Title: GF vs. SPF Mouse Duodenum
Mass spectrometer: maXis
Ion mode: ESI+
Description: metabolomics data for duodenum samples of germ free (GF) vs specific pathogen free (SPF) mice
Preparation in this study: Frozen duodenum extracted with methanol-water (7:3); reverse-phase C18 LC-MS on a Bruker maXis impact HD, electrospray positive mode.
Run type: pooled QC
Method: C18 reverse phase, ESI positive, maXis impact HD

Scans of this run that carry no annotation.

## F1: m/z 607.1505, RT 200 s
mz,intensity
301.072,100
279.092,26
303.073,24
302.074,23
307.083,19
330.067,19
329.068,13
301.148,11
372.065,10
145.069,10
325.116,10
303.997,10
391.122,10
146.074,9
339.032,9
371.068,9
580.085,9
321.110,9
326.059,9
226.029,8
372.030,8
589.280,8
399.115,8
129.021,7
382.081,7
540.131,7
280.096,7
363.037,7

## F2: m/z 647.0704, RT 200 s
mz,intensity
279.090,100
156.010,77
370.984,54
368.987,45
386.994,35
305.028,26
611.097,26
204.045,25
408.130,20
280.097,19
388.006,18
369.293,18
386.004,17
389.004,17
124.084,15
174.783,14
373.104,14
323.047,13
92.046,13
369.993,13
341.063,12
308.034,12
156.048,12
305.053,12
372.068,11
408.691,11
628.118,11
158.010,11

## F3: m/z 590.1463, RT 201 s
mz,intensity
310.108,100
279.091,34
311.107,25
280.095,16
307.083,11
298.058,11
317.044,9
204.039,8
282.140,6
307.222,6
371.072,6
175.099,5
213.118,5
156.021,5
465.073,5
502.012,5
171.209,5
293.937,4
310.158,4
186.036,4
204.074,4

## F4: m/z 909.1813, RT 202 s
mz,intensity
613.131,100
631.139,39
595.116,33
614.130,23
301.073,22
615.129,20
633.094,18
632.145,14
597.119,13
279.092,12
373.022,12
596.127,11
613.232,9
449.464,8
632.103,8
616.135,7
465.084,7
613.291,7
514.235,7
584.906,7
433.028,6
467.674,6
596.612,6
649.122,6
278.757,6
323.056,6
243.007,6
329.063,6

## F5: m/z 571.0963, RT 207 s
mz,intensity
301.073,100
301.109,17
293.014,16
271.032,8
241.124,7
302.076,7
319.072,7
452.990,7
298.126,6
302.346,6
156.046,6
337.007,6
126.053,6
273.019,6
422.926,5
226.028,5
472.865,5
470.382,5
478.879,5
294.013,5
282.179,5
392.128,5
401.023,5
80.904,5
227.014,5
295.011,5
344.995,5
557.031,5

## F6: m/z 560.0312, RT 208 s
mz,intensity
293.013,100
271.033,32
156.011,20
273.027,11
272.036,10
363.009,7
311.019,6
157.014,5
294.013,5

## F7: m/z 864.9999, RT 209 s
mz,intensity
594.976,100
595.980,32
612.989,27
596.972,24
360.974,13
614.982,12
457.986,8
156.015,7
324.962,6
592.980,6
549.322,6
519.934,5
246.843,5
636.001,5
613.978,5
271.041,5
598.973,5
611.975,4
392.936,4
521.710,4
342.984,4

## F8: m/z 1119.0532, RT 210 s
mz,intensity
597.012,100
579.004,84
580.012,42
849.032,40
598.018,33
599.013,26
581.003,19
852.032,14
293.016,13
598.078,11
850.051,10
622.040,9
601.007,9
616.110,8
314.999,8
621.029,7
283.885,6
510.119,6
527.652,6
623.642,6
851.011,6
850.038,6
352.210,6
518.043,6
597.099,6
571.979,6
597.867,6
645.449,6

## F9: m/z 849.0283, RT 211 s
mz,intensity
308.985,100
271.031,41
293.010,28
156.010,23
316.005,22
579.007,22
461.998,21
310.981,18
309.984,15
555.962,15
597.012,15
116.023,14
457.333,13
81.966,13
503.986,13
294.008,13
708.976,13
790.761,13
444.912,12
579.185,12
109.051,11
92.047,11
363.984,11
619.983,11
454.778,10
272.029,10
307.155,10
254.760,10

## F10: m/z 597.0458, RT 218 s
mz,intensity
299.025,100
184.004,59
148.053,15
300.029,14
116.027,12
301.021,9
138.080,9
460.877,9
434.956,8
388.983,8
348.051,8
283.052,7
145.040,7
238.980,7
373.001,7
432.940,7
120.051,7
299.862,7
299.143,6
391.003,6
478.823,6
445.503,6
538.925,6
184.998,6
324.181,6
502.038,6
241.003,6
423.139,6

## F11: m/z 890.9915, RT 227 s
mz,intensity
285.020,100
624.990,76
625.990,50
483.984,39
626.989,30
287.014,29
608.996,23
328.987,23
253.018,21
307.054,21
306.999,18
607.985,17
286.021,15
624.670,15
156.009,15
645.039,15
755.986,15
464.979,14
163.805,13
479.258,13
540.542,13
288.009,13
405.490,13
486.969,13
646.967,13
533.925,13
554.482,13
484.481,12

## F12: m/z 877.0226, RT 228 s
mz,intensity
307.002,100
309.000,41
308.006,22
285.018,10
287.006,7
327.009,6
626.987,6
325.018,6
610.999,5
609.004,5
350.030,5
713.987,4

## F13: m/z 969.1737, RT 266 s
mz,intensity
659.099,100
660.103,41
311.080,22
355.045,17
661.101,14
333.066,13
662.098,10
514.068,9
334.067,6
385.052,5
511.229,5
480.312,5
513.074,5
458.074,5
486.851,5
80.929,5
332.947,5
525.576,4
657.753,4
590.028,4
504.554,4
531.260,4
658.615,4
659.605,4

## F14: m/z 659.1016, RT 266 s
mz,intensity
349.037,100
350.042,28
311.081,22
349.092,14
157.125,13
204.106,13
351.039,13
334.066,12
485.269,12
349.150,12
359.119,12
434.745,11
313.073,11
470.042,11
159.085,11
368.034,10
386.047,10
350.132,9
351.882,9
385.056,9
532.287,9
657.234,9
161.112,8
283.062,8
263.144,7
367.024,7
659.099,7
201.090,7

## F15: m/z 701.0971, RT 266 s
mz,intensity
355.044,100
333.062,57
356.043,22
335.054,12
357.041,12
385.042,11
311.081,8
334.067,8
659.097,7
355.374,7
684.068,7
369.042,6
156.946,6
156.021,5
660.105,5
84.078,5
504.567,5
314.082,5
681.087,5
661.137,5
173.017,5
367.036,4
391.181,4
512.542,4
146.134,4
391.019,4
570.768,4
231.075,4

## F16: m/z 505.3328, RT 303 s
mz,intensity
505.333,100
254.960,11
98.107,11
132.849,11
383.197,10
157.063,9
350.150,9
481.855,9
189.107,9
116.989,8
58.932,8
237.946,8
339.966,8
388.997,8
324.897,8
352.005,7
380.695,7
490.010,7
356.071,7
170.988,6
262.928,6
314.149,6
499.005,6
440.082,6
309.889,5
376.919,5
318.966,5
389.943,5

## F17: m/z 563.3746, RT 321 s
mz,intensity
563.372,100
211.033,19
420.379,13
276.908,13
526.761,13
500.005,13
251.128,12
413.916,12
477.028,11
477.197,11
293.017,11
362.866,11
234.034,10
294.998,10
433.030,10
489.662,10
436.146,10
368.999,10
490.996,10
529.214,10
503.746,9
525.029,9
222.873,9
473.284,9
408.852,9
363.036,8
314.787,8
400.025,8

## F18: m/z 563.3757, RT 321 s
mz,intensity
563.377,100
238.059,15
249.031,14
165.929,13
357.960,12
530.216,11
381.196,11
287.029,10
432.902,10
205.049,10
445.222,10
500.098,10
561.365,10
292.946,9
340.883,9
224.934,9
426.823,9
430.935,9
410.227,9
325.973,8
436.890,8
154.080,8
357.903,8
296.159,8
510.793,8
390.897,8
416.881,8
283.082,8

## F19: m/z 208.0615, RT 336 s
mz,intensity
184.107,100
150.936,52
196.107,51
192.101,48
156.971,47
117.080,45
167.070,38
88.957,35
203.090,35
185.122,33
128.987,28
197.059,27
175.900,19
124.909,18

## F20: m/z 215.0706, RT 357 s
mz,intensity
212.108,100
134.940,38
206.941,34
185.118,33
103.007,32
196.106,32
189.920,31
76.954,30
184.117,29
90.908,27
184.141,27
166.862,25
145.100,24
82.982,23
167.142,23
168.094,22
202.835,22
136.938,20
189.047,19
183.103,18

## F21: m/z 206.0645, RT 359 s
mz,intensity
126.047,100
184.114,65
109.074,59
103.051,57
185.115,49
54.916,46
161.094,37
171.136,32

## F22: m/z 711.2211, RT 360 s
mz,intensity
416.101,100
398.091,59
336.120,44
337.125,27
399.095,21
417.107,18
268.097,8
418.104,7
711.227,7
400.099,7
398.169,5
342.117,5
314.136,4

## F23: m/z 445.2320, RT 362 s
mz,intensity
268.096,100
334.099,32
269.097,29
314.085,25
328.099,24
316.096,20
370.062,18
268.134,17
336.120,16
406.076,16
388.069,15
305.069,15
335.099,12
417.099,11
182.996,11
311.070,11
405.038,11
372.130,11
391.066,11
404.003,11
321.078,11
130.155,10
131.157,10
267.955,10
333.114,10
375.996,10
398.087,10
90.904,9

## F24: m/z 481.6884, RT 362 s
mz,intensity
325.122,100
326.126,54
334.128,50
268.097,30
336.115,23
406.065,22
311.106,21
342.116,17
325.248,14
424.087,14
327.993,12
343.096,12
178.230,12
184.105,11
320.117,11
346.137,11
418.051,11
325.722,11
282.089,10
444.154,10
328.100,10
300.114,10
297.091,10
409.740,9
167.101,9
335.131,9
344.095,9
305.103,8

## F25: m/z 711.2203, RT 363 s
mz,intensity
416.100,100
398.090,77
336.121,27
399.088,22
417.103,22
337.121,12
418.106,6
711.219,6
439.112,5

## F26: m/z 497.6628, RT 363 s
mz,intensity
341.098,100
342.100,28
268.095,28
327.086,13
270.105,7
334.109,7
370.078,7
338.121,6
337.179,6
386.065,5
343.091,5
285.824,5
248.037,5
337.124,5
293.037,5
363.114,5
389.063,5
314.064,5
344.091,5
342.205,5
451.071,4
339.669,4
328.082,4
412.113,4
333.114,4

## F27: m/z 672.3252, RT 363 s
mz,intensity
268.096,100
314.139,68
315.137,15
314.179,8
286.105,8
269.100,7
270.097,5
336.117,5
316.141,4

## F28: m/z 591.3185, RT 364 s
mz,intensity
278.188,100
336.119,18
279.190,16
227.128,16
233.132,14
268.095,8
405.726,8
284.200,7
191.082,7
234.907,7
244.870,6
415.068,6
336.168,6
203.093,6
245.144,6
280.695,6
365.202,6
245.172,6
117.071,5
129.068,5
184.070,5
362.797,5
398.082,5
196.972,5
374.114,5
155.086,5
415.222,5
418.111,5

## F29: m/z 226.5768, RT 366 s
mz,intensity
212.108,100
184.112,56
149.008,32
196.009,31
196.117,30
161.034,27
98.994,27
98.021,24
204.063,24
131.978,21
197.084,21
212.141,21
98.974,21
180.050,20
88.953,20
145.064,16
213.109,12
189.113,11

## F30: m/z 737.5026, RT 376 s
mz,intensity
737.504,100
336.118,16
86.093,16
526.611,16
437.172,14
681.222,14
695.014,13
256.961,13
735.920,13
407.940,13
591.313,13
701.001,13
385.930,12
404.106,12
596.831,12
603.005,12
340.986,12
308.889,12
703.366,12
216.989,12
298.930,11
350.846,11
612.975,11
295.243,11
528.277,11
441.163,11
547.013,11
570.079,11

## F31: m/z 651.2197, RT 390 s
mz,intensity
337.105,100
336.122,37
338.107,30
133.956,14
315.969,12
337.227,11
548.870,11
515.025,11
164.922,10
275.132,10
355.175,10
211.927,10
515.110,10
172.990,10
369.034,10
547.036,9
233.165,9
332.034,9
367.192,9
320.857,9
551.266,9
213.123,9
401.203,9
435.130,9
453.088,9
493.775,8
183.130,8
498.100,8

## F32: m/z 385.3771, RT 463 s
mz,intensity
324.326,100
325.338,15
80.947,11
95.085,11
277.233,11
130.044,9
190.841,8
214.059,8
263.209,8
142.946,8
239.075,7
145.042,7
281.052,7
255.059,6
141.072,6
253.104,6
343.855,6
226.212,5
324.368,5
341.195,5
204.012,5
353.181,5
349.236,5

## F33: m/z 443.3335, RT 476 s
mz,intensity
443.334,100
144.041,16
149.058,14
80.951,10
353.046,10
177.122,9
209.074,9
373.143,9
234.935,9
405.222,9
321.238,8
355.216,8
363.017,8
180.968,8
184.076,8
399.028,7
277.226,7
279.229,7
441.305,7
313.212,7
135.111,7
386.262,7
245.048,6
369.057,6
428.233,6
207.118,6
297.039,6
183.063,6

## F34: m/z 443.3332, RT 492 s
mz,intensity
443.333,100
111.118,10
310.015,9
145.105,9
152.989,8
128.976,8
385.176,8
291.199,7
299.349,7
405.354,7
425.161,7
212.088,6
233.074,6
385.254,6
237.146,6
308.819,5
322.772,4
387.196,4

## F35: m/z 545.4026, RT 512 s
mz,intensity
545.399,100
424.326,14
107.960,14
357.227,13
135.079,11
268.284,11
184.880,11
161.092,11
166.096,11
274.829,10
242.280,10
354.273,10
399.298,10
331.860,10
185.893,10
272.934,9
140.068,9
223.087,9
512.182,9
163.147,9
428.254,9
267.152,8
343.133,8
413.932,8
219.105,7
227.125,7
194.024,7
353.263,7

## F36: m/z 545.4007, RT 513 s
mz,intensity
545.402,100
244.852,17
265.018,15
164.922,14
254.831,13
242.847,13
543.384,12
217.083,12
394.194,11
345.202,11
400.236,11
405.311,11
333.231,10
328.321,10
415.313,10
537.658,10
222.888,9
371.161,9
389.174,9
393.015,9
524.310,8
358.762,8
198.236,8
323.201,8
381.239,7
319.271,7
369.179,6
138.906,6

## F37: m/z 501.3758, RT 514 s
mz,intensity
501.374,100
321.705,13
259.027,12
181.041,11
444.313,10
378.275,10
255.160,9
264.300,9
143.079,9
453.194,9
125.055,8
213.016,8
346.233,8
164.929,8
485.370,8
381.825,8
117.092,7
353.173,6
479.180,6
370.311,6
384.794,6
250.898,6
330.847,5
383.248,5
237.977,5
474.886,5
207.966,5
121.064,4

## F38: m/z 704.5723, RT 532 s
mz,intensity
184.072,100
373.223,23
385.137,15
123.083,15
185.074,13
286.827,13
289.026,13
532.961,12
176.071,12
429.101,12
585.570,12
629.219,12
245.091,11
664.341,11
328.962,11
124.998,10
423.171,10
443.015,10
457.380,9
104.105,9
702.549,9
306.678,9
264.850,9
442.513,9
371.011,8
501.019,8
371.279,8
198.785,8

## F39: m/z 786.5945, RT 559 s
mz,intensity
184.072,100
259.171,17
337.132,16
399.227,15
439.271,15
86.095,14
415.759,13
576.257,13
415.163,13
605.538,12
181.078,12
266.847,12
168.041,12
242.067,11
346.781,11
424.908,11
446.827,11
489.865,11
368.073,11
208.891,11
350.783,11
527.707,11
377.016,10
431.184,10
421.293,10
176.948,10
302.810,10
233.885,10

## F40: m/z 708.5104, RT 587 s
mz,intensity
607.391,100
551.327,96
663.450,64
495.262,39
552.343,35
664.456,32
609.396,27
553.336,25
608.392,24
687.468,17
207.027,15
705.412,15
257.117,14
209.074,14
343.104,13
692.057,13
630.237,12
480.212,12
609.535,12
327.130,12
421.228,12
248.837,12
369.152,12
497.271,11
308.013,11
319.232,11
418.299,11
496.263,11

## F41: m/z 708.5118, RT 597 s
mz,intensity
663.452,100
607.394,88
495.264,66
608.396,58
551.327,46
664.460,39
552.328,37
665.471,20
496.267,19
687.474,16
607.489,14
609.402,12
97.102,10
283.076,9
551.388,9
99.083,8
285.818,8
411.087,8
308.932,8
311.923,8
608.467,8
303.894,8
343.189,8
505.480,8
553.344,8
706.435,8
316.964,7
705.389,7

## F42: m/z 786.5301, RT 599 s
mz,intensity
124.086,100
184.073,73
786.534,20
258.113,19
683.960,19
123.056,16
123.094,16
125.084,16
423.331,15
342.776,15
284.811,15
162.057,14
424.764,14
469.004,14
616.890,14
699.934,14
603.538,13
495.261,13
699.456,13
101.061,13
178.113,13
589.599,13
127.125,12
124.037,12
251.119,12
602.982,12
146.981,12
379.916,12

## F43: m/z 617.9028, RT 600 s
mz,intensity
617.905,100
615.454,33
261.888,32
268.847,31
293.709,31
447.301,31
157.128,30
101.097,30
162.042,30
615.582,29
540.011,28
177.112,28
99.085,28
614.401,26
167.091,26
455.155,25
113.132,24
190.911,24
563.289,24
192.923,23
206.138,23
490.899,23
615.843,23
258.937,23
353.297,23
454.278,22
215.166,22
507.424,22

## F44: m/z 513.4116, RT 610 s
mz,intensity
513.410,100
363.798,29
426.794,20
511.382,19
203.107,19
278.820,16
320.171,15
408.786,15
149.134,14
256.271,14
384.179,14
184.887,14
207.096,14
253.259,13
109.101,13
219.058,13
469.329,13
319.797,12
409.069,12
455.351,12
294.210,12
443.337,12
209.066,12
453.781,12
143.081,11
259.116,11
133.090,11
208.885,11

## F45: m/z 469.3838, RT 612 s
mz,intensity
469.383,100
427.254,17
297.810,15
149.131,15
301.051,14
125.091,12
268.137,12
161.122,12
231.126,12
109.103,11
350.972,11
354.796,11
375.276,10
313.127,10
257.149,10
366.312,9
387.239,9
427.287,9
240.131,9
311.094,9
337.102,9
467.251,9
191.182,8
371.171,8
466.540,8
379.021,8
412.957,8
428.994,6

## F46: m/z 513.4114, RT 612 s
mz,intensity
513.412,100
283.269,10
230.082,9
258.173,9
336.803,9
469.311,9
428.808,8
510.846,8
511.396,8
124.108,8
355.246,8
420.053,8
284.803,8
392.884,8
247.906,8
408.787,7
290.813,7
291.810,7
354.820,7
188.127,7
372.158,7
135.111,7
347.150,7
228.231,7
181.946,6
295.011,6
318.806,6
331.125,6

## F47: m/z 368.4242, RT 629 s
mz,intensity
368.425,100
324.318,27
284.824,11
325.325,11
143.098,10
85.106,9
135.116,9
197.978,9
183.179,9
191.075,9
107.962,8
285.297,8
324.145,8
116.052,8
366.678,7
149.022,7
123.842,7
326.328,7
328.231,6
328.404,5
184.181,4

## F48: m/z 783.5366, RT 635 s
mz,intensity
200.121,100
87.044,87
229.141,87
261.167,60
175.132,56
203.129,51
783.535,48
233.852,46
145.048,45
145.084,44
313.730,44
248.163,43
489.320,41
698.950,41
262.729,40
371.257,40
318.196,38
319.220,37
360.198,36
490.328,36
287.177,35
124.085,35
487.128,34
302.824,34
257.274,33
308.188,33
534.322,33
524.110,31

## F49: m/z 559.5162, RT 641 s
mz,intensity
559.513,100
469.318,9
557.447,9
303.062,8
107.968,7
215.046,7
337.153,7
348.816,7
243.283,7
354.111,7
557.533,7
411.271,6
315.178,6
555.301,6
164.919,6
284.809,6
190.900,6
53.051,6
244.077,6
403.835,6
120.959,6
425.210,6
429.286,6
516.327,6
267.974,6
515.325,6
132.989,5
147.005,5

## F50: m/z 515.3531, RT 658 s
mz,intensity
515.353,100
513.412,13
512.951,12
181.943,11
355.178,10
118.976,10
273.140,9
209.157,9
217.041,9
339.988,9
211.209,9
386.175,9
184.067,9
433.323,9
513.516,9
116.051,8
160.031,8
411.327,8
256.250,8
488.734,8
344.758,8
411.274,8
256.276,8
219.093,7
220.998,7
381.803,7
477.205,7
109.100,7

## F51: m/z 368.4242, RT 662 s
mz,intensity
368.423,100
324.328,33
325.324,13
329.179,13
109.065,10
103.118,10
366.906,9
59.991,9
266.113,9
119.082,9
140.996,9
82.928,8
111.116,8
141.162,8
330.200,8
107.077,7
259.171,7
345.782,6
198.908,6
310.250,5
366.373,4
366.796,4
